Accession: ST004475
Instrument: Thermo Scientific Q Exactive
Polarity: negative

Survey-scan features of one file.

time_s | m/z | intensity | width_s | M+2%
85 | 421.309 | 5.3e4 | 3 | -
86 | 151.874 | 2.3e5 | 7 | -
86 | 183.005 | 1.2e5 | 16 | -
86 | 429.166 | 6.2e4 | 6 | -
86 | 197.720 | 2.2e5 | 7 | -
86 | 138.890 | 1.4e5 | 6 | -
86 | 654.302 | 1.4e5 | 11 | -
86 | 180.860 | 1.2e5 | 7 | -
86 | 194.906 | 9.9e4 | 16 | -
86 | 319.176 | 9.0e4 | 5 | -
86 | 347.153 | 8.7e4 | 3 | -
86 | 178.859 | 8.0e4 | 7 | -
86 | 144.992 | 7.0e4 | 11 | -
86 | 497.251 | 6.8e4 | 3 | -
86 | 140.072 | 5.2e4 | 12 | -
86 | 162.906 | 5.2e4 | 21 | -
86 | 208.845 | 5.2e4 | 14 | -
87 | 171.831 | 2.2e5 | 15 | -
87 | 173.829 | 2.0e5 | 15 | -
87 | 333.091 | 1.9e5 | 6 | -
87 | 219.855 | 1.6e5 | 12 | -
87 | 192.049 | 1.5e5 | 6 | -
87 | 150.887 | 1.2e5 | 20 | -
87 | 864.575 | 1.1e5 | 18 | -
87 | 205.072 | 1.1e5 | 14 | -
87 | 469.220 | 1.0e5 | 4 | -
87 | 514.284 | 9.4e4 | 9 | -
87 | 202.802 | 8.2e4 | 7 | -
87 | 152.035 | 7.6e4 | 17 | -
87 | 261.098 | 6.4e4 | 5 | -
87 | 210.842 | 6.4e4 | 15 | -
87 | 177.860 | 6.4e4 | 9 | -
87 | 214.988 | 5.8e4 | 7 | -
87 | 142.998 | 4.7e4 | 22 | -
87 | 168.832 | 3.2e5 | 13 | -
87 | 96.960 | 8.6e4 | 20 | -
87 | 766.539 | 8.4e4 | 10 | -
87 | 152.937 | 7.6e4 | 9 | -
87 | 121.944 | 7.5e4 | 12 | -
87 | 231.077 | 7.1e4 | 20 | -
87 | 276.978 | 6.7e4 | 15 | -
87 | 844.562 | 6.1e4 | 14 | -
87 | 885.549 | 5.5e4 | 13 | -
87 | 162.773 | 5.5e4 | 12 | -
87 | 270.798 | 5.5e4 | 4 | -
87 | 258.921 | 5.4e4 | 17 | -
87 | 154.881 | 5.2e4 | 15 | -
87 | 154.966 | 5.0e4 | 3 | -
87 | 332.916 | 4.8e4 | 14 | -
87 | 844.606 | 4.3e4 | 9 | -
88 | 816.531 | 1.6e5 | 15 | -
88 | 168.914 | 1.6e5 | 16 | -
88 | 221.852 | 1.2e5 | 19 | -
88 | 152.884 | 1.2e5 | 21 | -
88 | 330.919 | 1.1e5 | 17 | -
88 | 176.981 | 1.1e5 | 17 | -
88 | 127.874 | 7.8e4 | 15 | -
88 | 792.531 | 6.4e4 | 12 | -
88 | 210.931 | 6.1e4 | 16 | -
88 | 84.022 | 3.7e4 | 5 | -
88 | 252.942 | 1.8e5 | 23 | -
88 | 170.911 | 9.0e4 | 18 | -
88 | 154.934 | 5.0e4 | 12 | -
89 | 130.996 | 2.7e5 | 17 | -
89 | 194.956 | 1.4e5 | 15 | -
89 | 130.957 | 1.2e5 | 12 | -
89 | 108.902 | 7.3e4 | 28 | -
89 | 90.019 | 3.6e4 | 14 | -
89 | 186.958 | 3.6e4 | 5 | -
90 | 144.870 | 1.5e5 | 21 | -
90 | 227.023 | 1.1e5 | 16 | -
90 | 208.935 | 5.7e4 | 15 | -
90 | 276.931 | 4.3e4 | 13 | -
90 | 139.015 | 3.9e4 | 13 | -
90 | 203.030 | 3.7e4 | 5 | -
90 | 197.958 | 1.1e5 | 22 | -
90 | 132.946 | 5.3e4 | 19 | -
90 | 148.864 | 4.8e4 | 19 | -
90 | 251.945 | 4.5e4 | 19 | -
90 | 172.106 | 3.4e4 | 20 | -
90 | 158.090 | 3.1e4 | 2 | -
91 | 179.038 | 1.1e5 | 12 | -
91 | 254.939 | 6.9e4 | 21 | -
91 | 132.993 | 5.3e4 | 11 | -
91 | 74.940 | 4.6e4 | 12 | -
91 | 155.046 | 4.0e4 | 13 | -
91 | 227.129 | 3.8e4 | 8 | -
91 | 143.023 | 3.6e4 | 3 | -
91 | 155.035 | 3.5e4 | 12 | -
91 | 146.867 | 1.6e5 | 20 | -
91 | 248.973 | 8.8e4 | 18 | -
91 | 213.113 | 4.2e4 | 15 | -
91 | 196.073 | 4.2e4 | 6 | -
92 | 85.974 | 3.4e4 | 17 | -
92 | 141.092 | 3.1e4 | 4 | -
92 | 182.046 | 3.1e4 | 12 | -
93 | 156.067 | 3.9e4 | 19 | -
94 | 100.934 | 3.7e4 | 22 | -
94 | 810.528 | 3.6e4 | 7 | -
94 | 200.951 | 2.8e4 | 15 | -
